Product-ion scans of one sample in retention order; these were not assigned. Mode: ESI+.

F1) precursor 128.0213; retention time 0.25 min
123.0160:100 105.0052:91 86.9949:87 118.0373:32 84.0856:13 100.0268:12 82.0140:10 107.0033:9 128.0203:8 112.1178:5 110.0124:5 125.0138:4 102.0220:4 112.0021:3 124.9968:3 96.9897:3 124.0196:3 85.0852:3

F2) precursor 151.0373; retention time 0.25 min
105.0047:100 123.0152:99 86.9938:63 118.0377:61 100.0252:34 146.0310:32 128.0216:15 82.0150:14 96.9893:12 101.0281:8 99.0095:7 77.0120:6 120.0329:6 110.0138:6 147.0330:4 106.0139:4 111.0119:4 112.0088:3

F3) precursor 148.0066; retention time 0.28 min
84.0464:100 84.0823:27 102.0599:15 130.0538:8 85.0871:6 85.0485:6 97.9906:4 131.0486:4 85.0300:4 130.0905:3 148.0036:3

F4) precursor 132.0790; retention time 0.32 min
90.0572:100 132.0791:71 87.0578:18 87.0815:11 114.0684:6 86.0742:2

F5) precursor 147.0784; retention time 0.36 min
84.0463:100 130.0514:16 84.0837:10 102.0570:3 87.0457:3 85.0495:3 85.0302:3 147.0781:2

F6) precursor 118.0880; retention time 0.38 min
118.0876:100 100.1131:21 102.0478:5

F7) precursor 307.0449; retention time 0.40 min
84.0465:100 130.0533:41 85.0469:26 131.9923:22 76.0224:21 147.0312:16 162.0229:16 162.9931:15 85.0145:14 210.8934:14 86.0270:13 114.0568:13 129.0677:13 174.0427:12 206.0280:12 100.9466:12 171.9940:12 180.0537:12

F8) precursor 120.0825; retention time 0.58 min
103.0562:100 120.0825:83 91.0569:39 92.0270:18 105.0459:12 93.0691:8 75.0465:7 94.0686:7 95.0534:6 77.0406:6 93.0477:5

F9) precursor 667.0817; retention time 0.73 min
136.0638:100 348.0698:11 97.0301:10 320.0242:6 137.0691:5 138.0220:4 138.0480:4 137.0420:3 204.0382:3 382.3049:3 84.0457:3 341.0775:3 330.0710:3 350.8899:3 211.0204:3 114.0206:3 208.0410:3 262.0885:3

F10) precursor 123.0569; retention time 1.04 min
123.0565:100 80.0514:59 96.0472:21 78.0337:5 107.0336:2 81.0547:2 78.9995:1

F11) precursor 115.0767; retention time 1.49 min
90.9491:100 108.9592:30 110.9773:16 91.9491:13 101.9454:8

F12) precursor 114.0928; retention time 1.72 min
114.0922:100 90.9487:20 96.0826:17 79.0553:11 108.9587:8

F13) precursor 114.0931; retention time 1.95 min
114.0926:100 79.0569:22 90.9480:12 108.9575:11 97.0641:9 96.0846:8 100.9423:3

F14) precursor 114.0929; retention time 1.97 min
114.0927:100 96.0816:13 79.0550:12 90.9500:9 105.0424:5

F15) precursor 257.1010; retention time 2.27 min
257.1021:100 79.0549:12 92.0510:11 117.0695:10 107.0900:9 127.0355:9 171.0308:8 155.0555:7 105.0472:7 94.0669:7 179.0709:6 128.0388:6 145.0684:6 202.1279:6 115.0591:5 95.0340:5 154.0784:5 130.0664:5

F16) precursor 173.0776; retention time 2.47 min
171.0567:100 173.0749:84 145.0765:45 83.0506:16 144.0719:15 143.0615:12 111.0467:11 104.0507:10 91.0559:8 134.9767:8 85.0125:7 117.0690:7 155.0680:7 134.0607:7 105.0474:6 132.9622:6 101.0534:6 146.0827:5

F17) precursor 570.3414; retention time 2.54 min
184.0739:100 86.0990:51 125.0007:42 104.1090:38 98.9862:13 568.3309:13 570.3406:11 105.0710:10 93.0699:9 76.0245:7 91.0561:7 185.0775:7 258.1089:6 233.1360:6 84.0807:5 81.0738:5 414.1997:5 140.1081:5

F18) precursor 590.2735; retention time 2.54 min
184.0745:100 86.0997:55 124.9998:52 91.0562:44 104.1103:37 84.0830:27 111.0773:17 588.2657:16 87.1009:15 105.0748:15 123.0460:15 98.9827:14 110.0739:13 84.0444:12 81.0719:12 201.1701:12 135.0789:10 165.1045:10

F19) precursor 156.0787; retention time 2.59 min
156.0770:100 92.0501:29 141.0530:28 113.0542:23 125.0262:17 154.0664:16 113.0347:15 124.0496:14 111.0444:13 82.0296:13 111.0212:9

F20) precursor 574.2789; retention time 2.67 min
184.0748:100 105.0712:47 86.0984:44 81.0717:33 93.0723:33 79.0562:32 125.0005:32 129.0710:31 131.0888:29 91.0544:28 572.2596:22 104.1076:20 119.0870:19 83.0499:18 145.1038:18 155.0850:18 121.1007:17 98.9845:17

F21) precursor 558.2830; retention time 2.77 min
184.0752:100 125.0017:81 86.0986:62 91.0560:49 104.1091:32 117.0716:27 98.9862:27 105.0722:27 79.0561:25 81.0707:19 129.0721:17 131.0868:16 95.0489:16 399.2523:15 156.0961:15 119.0848:14 143.0875:14 154.0776:13

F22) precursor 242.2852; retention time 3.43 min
242.2874:100 201.1229:19 75.9461:16 110.0737:15 85.1042:11 90.9465:11 129.0515:11 129.0675:11 146.1012:11 173.0954:11 228.0986:10 130.9990:10 158.0180:10 141.0674:9 117.0696:8 174.9830:8 113.0143:7 174.9267:7

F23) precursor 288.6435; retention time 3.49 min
214.9424:100 86.0982:85 256.0038:67 125.0005:63 188.9255:56 184.0736:52 274.0137:46 232.9504:39 79.0560:39 206.9352:37 140.9901:35 205.9392:35 102.0918:30 240.0995:29 104.1088:25 240.9571:24 170.9175:23 215.9541:20

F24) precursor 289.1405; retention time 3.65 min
188.9269:100 206.9382:50 214.9413:45 213.9562:25 170.9168:23 244.9513:22 173.9244:21 226.9418:21 95.0871:19 88.9713:19 104.1033:18 270.9695:17 271.9832:17 256.0027:16 195.9480:15 205.9299:15 121.0348:13 280.1483:13

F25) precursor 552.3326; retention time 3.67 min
184.0750:100 86.0984:75 104.1083:69 125.0009:51 214.9430:23 506.3591:16 102.0937:15 223.9986:14 105.1117:8 87.1024:8 507.3637:8 522.2649:7 216.9454:7 225.9962:7 232.9545:6 254.9565:6 168.0785:6 236.9489:6

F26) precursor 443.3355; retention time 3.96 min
443.3322:100 125.0040:35 184.0802:16 91.0578:10 136.9308:9 188.0030:9 131.0809:9 143.0146:8 407.9161:8 161.0449:8 213.9680:8 134.9969:8 244.9882:8 246.9823:8 441.2685:7 108.0589:7 110.0620:7 160.9899:7

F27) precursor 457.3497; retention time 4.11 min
457.3504:100 81.0720:27 124.9999:25 155.0105:14 93.0675:13 266.1230:12 136.9981:11 79.0532:10 117.0044:10 143.0044:10 176.9833:10 83.0854:9 105.0730:9 186.0679:9 95.0133:9 141.9896:9 160.0194:9 171.1212:9

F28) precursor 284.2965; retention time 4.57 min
284.2985:100 139.0090:12 83.0867:12 176.1532:11 107.0931:10 212.0545:10 167.0433:9 266.2836:8 134.9723:8 267.2857:7 85.0258:7 235.8956:6 95.0517:6 242.2881:6 282.2718:5

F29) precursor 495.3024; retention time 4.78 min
495.3038:100 184.0745:18 125.0013:12 86.0993:7 104.1092:6 493.1861:5 137.0998:4 147.1090:4 148.1199:4 174.0703:4 133.0800:4 327.3005:4 194.9387:4 109.1053:3 126.0020:3 160.0063:3 297.9762:3 489.6536:3

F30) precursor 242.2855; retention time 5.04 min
242.2873:100 193.0883:19 129.0467:19 173.0889:15 95.0075:14 119.0741:13 111.0416:13 145.0362:13 141.0587:12 169.1377:12 181.0685:12 131.0282:11 135.0943:11 85.1027:10 130.0500:10 156.0579:9 187.1094:8

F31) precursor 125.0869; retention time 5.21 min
83.0628:100 125.0861:92 123.0577:16 84.0650:12 116.9709:10 107.0564:10 108.0116:10 119.9617:10 81.0544:9 97.0740:8 108.0633:8 92.9473:6 87.9213:6 79.0363:5

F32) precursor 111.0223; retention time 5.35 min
106.0152:100 97.0100:78 97.0530:20 104.9336:17 82.0533:15 107.0109:15 74.9393:14 102.9604:11

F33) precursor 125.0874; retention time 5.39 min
125.0852:100 83.0629:79 107.0614:47 81.0547:45 84.0467:26 96.0486:23 75.9850:22 79.0392:18 84.0664:18 100.9492:15

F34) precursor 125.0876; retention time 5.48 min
125.0854:100 83.0613:93 107.0601:31 81.0548:22 84.0551:20 106.0321:18 96.0454:14 110.0837:14 80.0484:13 121.9573:13 101.9525:11 105.9545:11 116.9766:10 117.9553:9

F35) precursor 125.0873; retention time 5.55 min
125.0848:100 83.0633:64 84.0475:47 107.0619:28 116.9736:20 82.9410:18 80.0498:14 81.0499:10 100.9463:7 92.9509:6 108.0130:6 105.0464:6 93.0568:5 84.0859:2

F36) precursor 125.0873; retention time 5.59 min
125.0863:100 83.0626:79 84.0481:56 107.0631:21 109.0730:14 86.0643:13 102.0661:13 81.0563:12 92.9505:11 93.0594:10 97.0531:9 108.0666:9 123.0934:9

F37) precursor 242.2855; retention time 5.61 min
242.2885:100 129.0490:48 131.0281:18 113.0185:9 115.0167:7 91.0587:6 141.0645:6 223.0729:6 225.1151:5 190.8810:5 130.0353:5 227.1360:4 133.0271:4 184.0453:4 233.8960:4 145.0464:4

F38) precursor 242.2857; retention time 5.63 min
242.2892:100 129.0476:93 113.0187:58 145.0438:25 134.0231:24 223.1595:18 157.0617:15 94.0685:15 127.0319:14 216.1567:14 133.0780:13 82.0552:13 117.0717:13 79.0204:12 93.0387:12 225.1424:11 228.8959:11 102.9426:10

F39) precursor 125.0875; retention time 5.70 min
83.0615:100 84.0650:24 107.0622:19 84.0470:8 82.9942:6 97.0757:5 80.0407:4 116.9719:4 82.9387:3

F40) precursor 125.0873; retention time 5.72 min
83.0613:100 125.0866:84 84.0572:45 80.0490:24 107.0628:12 116.9688:11 78.0380:9 100.9489:9 81.0559:8 101.9493:8

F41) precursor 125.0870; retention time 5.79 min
83.0628:100 125.0833:54 81.0562:16 84.0454:9 79.0395:9 107.0563:7 123.0542:6 108.0145:5 110.0849:5 84.0642:5 80.0463:5 116.9700:4 101.9499:4 100.9502:4 97.0498:2

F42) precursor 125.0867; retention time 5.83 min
83.0623:100 125.0848:52 84.0592:33 107.0606:21 100.9491:9 81.0496:8 116.9714:7 107.0450:7 95.0662:6 80.0512:5 84.0836:5 108.0409:5 108.0636:4 115.9697:4 82.9394:4

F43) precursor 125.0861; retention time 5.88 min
83.0623:100 125.0858:74 81.0519:29 84.0462:26 100.9498:13 80.0543:10 84.0641:8 84.0846:8 110.0575:8

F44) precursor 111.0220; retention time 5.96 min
97.0106:100 106.0166:84 88.0075:25 95.0124:9 94.0418:8 92.0523:5

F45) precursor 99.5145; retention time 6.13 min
97.0112:100 98.0104:21 90.9698:12 82.0701:10

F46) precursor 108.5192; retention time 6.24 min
96.0109:100 94.0140:59 86.0082:57 84.0031:48 97.0125:46 85.0096:45 87.0077:43 98.0104:43 106.0156:35 78.0010:21 102.9414:17 96.9581:17 99.9517:16 95.0143:15 85.9437:11 80.9407:9 89.9161:8 89.9518:7

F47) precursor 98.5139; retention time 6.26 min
97.0104:100 87.0074:62 75.0011:52 84.0047:27 90.9487:19 75.9944:18 93.0095:17 96.0077:17 86.0089:15 76.9324:12 89.9383:9

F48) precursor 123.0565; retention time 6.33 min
123.0576:100 80.0513:60 96.0470:14 99.9476:12 117.9622:10 78.0333:9 100.9432:8 108.9612:8 109.9528:5 79.0422:4 90.9467:4 109.9288:3

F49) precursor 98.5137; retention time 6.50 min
87.0059:100 96.0102:56 90.9478:42 97.0113:20 84.0046:13 95.0149:13 85.0036:6 93.0013:6 96.0815:4

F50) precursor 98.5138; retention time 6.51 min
96.0110:100 87.0054:77 90.9487:21 93.0077:20 84.0082:15 78.0015:11 81.9390:8 86.0080:7 90.0015:6 94.9440:6 88.9692:4

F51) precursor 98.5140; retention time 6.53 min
96.0111:100 87.0051:81 90.9482:28 84.0065:8 95.0114:7 93.0104:6 90.9280:6 88.0083:6 96.0412:5 91.0517:2

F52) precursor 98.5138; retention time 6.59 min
96.0110:100 87.0048:91 90.9501:87 95.0263:14 84.0077:13 94.0089:10 92.9563:9 89.9520:8 91.9453:6 96.0562:3 93.0060:3

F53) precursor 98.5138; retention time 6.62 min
87.0067:100 96.0110:73 90.9488:44 97.0109:16 95.0126:15 93.0082:12 84.0057:8 75.0002:7 89.9421:4

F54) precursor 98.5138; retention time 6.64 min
96.0113:100 87.0063:58 90.9490:35 78.0008:19 92.9473:6 75.9973:5 80.9543:4 88.0602:3 93.8926:2

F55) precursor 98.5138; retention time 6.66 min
96.0107:100 87.0064:50 90.9516:10 87.0354:5 97.0101:5 76.9845:4 84.0025:4 93.0081:4 93.0378:3

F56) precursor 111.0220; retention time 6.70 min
87.0062:100 96.0115:87 108.9597:25 97.0106:21 99.9491:21 106.0156:19 105.0159:17 90.9489:14 88.0075:9 98.0099:6 77.9999:6 97.0307:3 84.0213:3 88.9526:3 107.0104:2 102.9576:2 79.9997:2 86.9226:2

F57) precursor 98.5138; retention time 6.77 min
96.0111:100 90.9497:98 87.0053:90 84.0068:30 88.9529:16 97.0132:14 88.0039:12 74.9993:10 86.0083:8 94.9466:6 93.8585:5

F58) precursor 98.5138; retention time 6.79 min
96.0106:100 87.0058:59 90.9502:43 84.0045:14 97.0072:13 74.9986:8 85.0009:7 89.0050:6 95.0118:4

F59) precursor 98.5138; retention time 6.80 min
96.0108:100 90.9480:76 87.0055:56 97.0118:16 84.0014:12 86.0059:10 88.9524:7 89.9455:6 95.0145:6 93.0097:6 92.9481:5

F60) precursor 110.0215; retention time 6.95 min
96.0111:100 87.0062:99 105.0164:17 90.9484:11 99.9493:10 97.0113:8 86.0089:6 95.0143:5 78.0015:4 106.0151:4 84.0056:2 94.0071:2

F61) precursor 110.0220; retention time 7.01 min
96.0113:100 87.0060:98 90.9493:14 105.0168:10 99.9492:7 78.0002:6 106.0174:5 95.0135:4 86.0080:4 106.9643:3 103.9505:3 89.0495:3 87.0695:2 88.9534:2

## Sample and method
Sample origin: Mus musculus
Acquired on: maXis
Preparation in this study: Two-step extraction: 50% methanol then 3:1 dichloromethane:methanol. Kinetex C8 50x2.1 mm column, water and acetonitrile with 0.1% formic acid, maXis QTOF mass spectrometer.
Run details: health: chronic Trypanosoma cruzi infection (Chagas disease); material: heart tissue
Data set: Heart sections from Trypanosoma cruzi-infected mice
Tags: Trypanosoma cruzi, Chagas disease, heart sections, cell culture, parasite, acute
